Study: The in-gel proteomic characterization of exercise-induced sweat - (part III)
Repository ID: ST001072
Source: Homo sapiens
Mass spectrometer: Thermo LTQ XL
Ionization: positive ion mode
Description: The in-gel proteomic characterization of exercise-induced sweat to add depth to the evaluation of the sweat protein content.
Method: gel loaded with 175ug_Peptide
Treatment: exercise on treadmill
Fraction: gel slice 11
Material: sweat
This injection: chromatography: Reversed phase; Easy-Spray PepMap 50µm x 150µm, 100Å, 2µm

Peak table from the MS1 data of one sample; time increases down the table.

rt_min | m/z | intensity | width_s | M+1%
5.60 | 452.881 | 8.6e2 | 12 | -
5.63 | 455.860 | 9.0e2 | 64 | -
5.70 | 579.124 | 4.6e2 | 17 | -
5.74 | 475.379 | 5.9e2 | 25 | -
5.76 | 372.860 | 1.0e3 | 37 | -
5.76 | 418.869 | 5.5e2 | 15 | -
5.76 | 396.836 | 3.6e2 | 12 | -
5.79 | 376.849 | 5.4e2 | 15 | -
5.82 | 362.838 | 5.3e2 | 7 | -
5.87 | 490.829 | 6.0e2 | 15 | -
5.90 | 352.922 | 6.4e2 | 11 | -
5.92 | 378.896 | 8.4e2 | 11 | -
5.92 | 430.839 | 6.1e2 | 14 | -
5.92 | 379.848 | 5.1e2 | 26 | -
5.95 | 367.837 | 5.0e2 | 55 | -
5.97 | 432.857 | 6.0e2 | 43 | -
6.00 | 478.833 | 6.1e2 | 18 | -
6.00 | 350.903 | 4.3e2 | 9 | -
6.09 | 418.869 | 6.3e2 | 18 | -
6.09 | 432.813 | 5.7e2 | 31 | -
6.12 | 402.982 | 6.6e2 | 13 | -
6.14 | 361.032 | 5.4e2 | 16 | -
6.16 | 357.073 | 7.8e2 | 79 | -
6.16 | 446.864 | 6.8e2 | 47 | -
6.16 | 452.881 | 6.6e2 | 13 | -
6.16 | 386.892 | 5.6e2 | 13 | -
6.16 | 371.944 | 5.2e2 | 13 | -
6.19 | 387.909 | 6.4e2 | 47 | -
6.23 | 352.885 | 8.1e2 | 20 | -
6.23 | 392.909 | 3.6e2 | 11 | -
6.24 | 352.923 | 6.8e2 | 47 | -
6.28 | 390.847 | 4.0e2 | 24 | -
6.30 | 430.094 | 8.1e2 | 37 | -
6.30 | 430.838 | 5.0e2 | 21 | -
6.30 | 373.864 | 4.4e2 | 24 | -
6.30 | 408.830 | 4.0e2 | 25 | -
6.33 | 403.814 | 7.7e2 | 42 | -
6.81 | 460.952 | 8.2e2 | 69 | -
6.83 | 361.032 | 8.6e2 | 29 | -
6.83 | 476.003 | 8.3e2 | 28 | -
6.86 | 490.055 | 7.1e2 | 79 | -
6.86 | 549.022 | 6.0e2 | 44 | -
6.89 | 505.105 | 8.4e2 | 305 | -
6.92 | 360.150 | 9.1e2 | 14 | -
6.92 | 394.347 | 3.8e2 | 23 | -
6.95 | 404.961 | 4.8e2 | 16 | -
6.95 | 418.033 | 3.6e2 | 19 | -
6.98 | 357.050 | 5.3e2 | 42 | -
7.01 | 522.202 | 6.3e2 | 18 | -
7.01 | 384.150 | 4.7e2 | 21 | -
7.01 | 477.001 | 4.0e2 | 30 | -
7.07 | 534.970 | 5.1e2 | 37 | -
7.07 | 447.099 | 4.5e2 | 12 | -
7.09 | 577.127 | 1.2e3 | 102 | 46
7.09 | 475.378 | 9.8e2 | 59 | -
7.09 | 689.211 | 9.3e2 | 29 | -
7.09 | 374.080 | 6.1e2 | 26 | -
7.09 | 421.992 | 4.6e2 | 16 | -
7.12 | 366.140 | 5.8e2 | 34 | -
7.12 | 416.042 | 5.3e2 | 16 | -
7.12 | 684.256 | 5.2e2 | 16 | -
7.12 | 403.964 | 4.7e2 | 25 | -
7.15 | 504.107 | 1.1e3 | 110 | -
7.15 | 851.265 | 4.3e2 | 19 | -
7.27 | 406.132 | 4.5e3 | 17 | 16
7.27 | 390.138 | 1.5e3 | 13 | -
7.27 | 409.132 | 9.9e2 | 15 | -
7.27 | 371.316 | 8.0e2 | 36 | -
7.27 | 452.871 | 5.8e2 | 11 | -
7.27 | 1521.849 | 4.4e2 | 14 | -
7.27 | 525.143 | 3.7e2 | 20 | -
7.29 | 527.158 | 2.1e3 | 37 | 21
7.29 | 480.169 | 1.1e3 | 11 | -
7.29 | 404.117 | 6.6e2 | 15 | -
7.32 | 388.122 | 6.7e3 | 33 | -
7.32 | 366.176 | 5.9e3 | 18 | -
7.32 | 365.106 | 4.2e3 | 22 | -
7.32 | 393.298 | 3.6e3 | 38 | -
7.32 | 509.148 | 1.8e3 | 15 | -
7.32 | 393.101 | 6.6e2 | 11 | -
7.32 | 569.169 | 6.4e2 | 11 | -
7.32 | 511.163 | 5.9e2 | 11 | -
7.32 | 430.888 | 3.9e2 | 42 | -
7.32 | 381.101 | 3.2e2 | 13 | -
7.40 | 413.267 | 3.5e3 | 36 | -
7.40 | 441.298 | 1.0e3 | 65 | -
7.51 | 838.799 | 8.1e2 | 63 | -
7.51 | 781.760 | 7.3e2 | 93 | -
7.67 | 709.817 | 4.2e3 | 89 | -
7.67 | 428.919 | 4.1e3 | 89 | -
7.67 | 660.876 | 2.9e3 | 80 | -
7.67 | 568.886 | 2.0e3 | 89 | -
7.67 | 472.903 | 2.0e3 | 89 | -
7.67 | 717.806 | 1.4e3 | 108 | -
7.67 | 578.835 | 1.4e3 | 89 | -
7.67 | 675.773 | 1.3e3 | 72 | -
7.67 | 734.846 | 1.3e3 | 80 | -
7.67 | 378.917 | 1.2e3 | 72 | -
7.67 | 517.816 | 1.1e3 | 66 | -
7.67 | 577.848 | 1.0e3 | 89 | -
7.67 | 543.775 | 1.0e3 | 66 | -
7.67 | 402.982 | 6.6e2 | 181 | -
7.67 | 612.841 | 6.4e2 | 89 | -
7.82 | 689.830 | 4.9e3 | 99 | -
7.82 | 590.868 | 3.2e3 | 99 | -
7.82 | 573.841 | 2.7e3 | 89 | 29
7.82 | 491.848 | 2.5e3 | 89 | -
7.82 | 619.821 | 2.4e3 | 99 | 38
7.82 | 702.864 | 2.4e3 | 89 | -
7.82 | 442.908 | 2.4e3 | 89 | -
7.82 | 555.836 | 2.1e3 | 80 | -
7.82 | 649.788 | 2.0e3 | 99 | -
7.82 | 845.792 | 1.8e3 | 117 | -
7.82 | 585.912 | 1.7e3 | 131 | -
7.82 | 680.862 | 1.6e3 | 47 | -
7.82 | 636.787 | 1.5e3 | 66 | -
7.82 | 496.881 | 1.5e3 | 89 | -
7.82 | 600.865 | 1.3e3 | 89 | -
7.82 | 796.852 | 1.3e3 | 89 | -
7.82 | 539.799 | 1.1e3 | 66 | -
7.82 | 551.859 | 1.1e3 | 80 | -
7.82 | 412.872 | 1.1e3 | 114 | -
7.82 | 380.191 | 1.0e3 | 62 | -
7.82 | 521.793 | 1.0e3 | 66 | -
7.82 | 479.854 | 9.8e2 | 80 | -
7.82 | 721.888 | 9.6e2 | 62 | -
7.82 | 525.939 | 7.8e2 | 89 | -
7.82 | 415.918 | 7.7e2 | 57 | -
7.82 | 856.802 | 7.3e2 | 71 | 80
7.82 | 450.874 | 7.2e2 | 78 | -
7.82 | 642.788 | 7.1e2 | 38 | -
7.82 | 421.004 | 5.6e2 | 72 | -
7.82 | 584.822 | 4.9e2 | 66 | -
7.82 | 453.918 | 4.7e2 | 62 | -
7.82 | 484.843 | 4.2e2 | 38 | -
7.98 | 431.918 | 1.7e3 | 89 | -
7.98 | 375.879 | 1.4e3 | 89 | -
7.98 | 745.787 | 1.2e3 | 80 | -
7.98 | 464.890 | 1.2e3 | 80 | -
7.98 | 570.881 | 1.0e3 | 80 | -
7.98 | 700.839 | 1.0e3 | 80 | -
7.98 | 838.839 | 9.7e2 | 71 | -
7.98 | 556.888 | 9.4e2 | 89 | -
7.98 | 360.906 | 8.6e2 | 53 | -
7.98 | 802.785 | 8.4e2 | 53 | -
7.98 | 483.846 | 7.9e2 | 89 | -
7.98 | 711.822 | 7.9e2 | 71 | -
7.98 | 624.787 | 7.8e2 | 199 | -
7.98 | 751.804 | 7.0e2 | 57 | -
7.98 | 610.820 | 6.9e2 | 38 | -
7.98 | 599.842 | 6.8e2 | 71 | -
7.98 | 636.847 | 6.3e2 | 72 | -
7.98 | 415.864 | 6.1e2 | 62 | -
7.98 | 477.859 | 5.9e2 | 47 | -
7.98 | 484.830 | 5.2e2 | 71 | -
7.98 | 492.861 | 5.0e2 | 48 | -
7.98 | 600.799 | 4.7e2 | 57 | -
7.98 | 576.887 | 4.5e2 | 62 | -
7.98 | 747.811 | 3.8e2 | 91 | -
8.14 | 832.823 | 4.5e3 | 89 | 19
8.14 | 714.810 | 2.7e3 | 99 | -
8.14 | 457.896 | 1.9e3 | 89 | -
8.14 | 584.852 | 1.9e3 | 89 | -
8.14 | 507.820 | 1.9e3 | 89 | -
8.14 | 962.781 | 1.5e3 | 117 | -
8.14 | 978.753 | 1.4e3 | 80 | -
8.14 | 390.872 | 1.0e3 | 89 | -
8.14 | 550.961 | 9.4e2 | 162 | -
8.14 | 603.827 | 9.4e2 | 80 | -
8.14 | 533.870 | 8.9e2 | 71 | -
8.14 | 639.816 | 8.4e2 | 72 | -
8.14 | 723.824 | 8.4e2 | 62 | -
8.14 | 368.875 | 8.1e2 | 71 | -
8.14 | 727.784 | 7.7e2 | 89 | -
8.14 | 529.832 | 7.2e2 | 131 | -
8.14 | 582.874 | 6.5e2 | 71 | -
8.14 | 943.775 | 6.4e2 | 53 | -
8.14 | 551.839 | 6.4e2 | 71 | -
8.14 | 736.775 | 6.0e2 | 72 | -
8.14 | 868.782 | 4.9e2 | 71 | -
8.14 | 628.828 | 4.8e2 | 53 | -
8.14 | 514.844 | 4.6e2 | 44 | -
8.30 | 457.872 | 6.9e3 | 89 | -
8.30 | 738.770 | 4.8e3 | 99 | 24
8.30 | 625.785 | 4.3e3 | 99 | -
8.30 | 706.803 | 4.0e3 | 89 | -
8.30 | 421.857 | 2.5e3 | 89 | -
8.30 | 605.841 | 2.4e3 | 99 | -
8.30 | 606.772 | 2.3e3 | 89 | -
8.30 | 530.836 | 2.2e3 | 99 | -
8.30 | 555.917 | 2.1e3 | 89 | -
8.30 | 596.846 | 1.8e3 | 89 | -
8.30 | 497.865 | 1.5e3 | 89 | -
8.30 | 600.847 | 1.5e3 | 89 | -
8.30 | 361.890 | 1.4e3 | 80 | -
8.30 | 468.849 | 1.4e3 | 108 | -
8.30 | 591.807 | 1.3e3 | 71 | -
8.30 | 1010.720 | 1.2e3 | 71 | 40
8.30 | 350.885 | 1.1e3 | 80 | -
8.30 | 593.847 | 1.1e3 | 99 | -
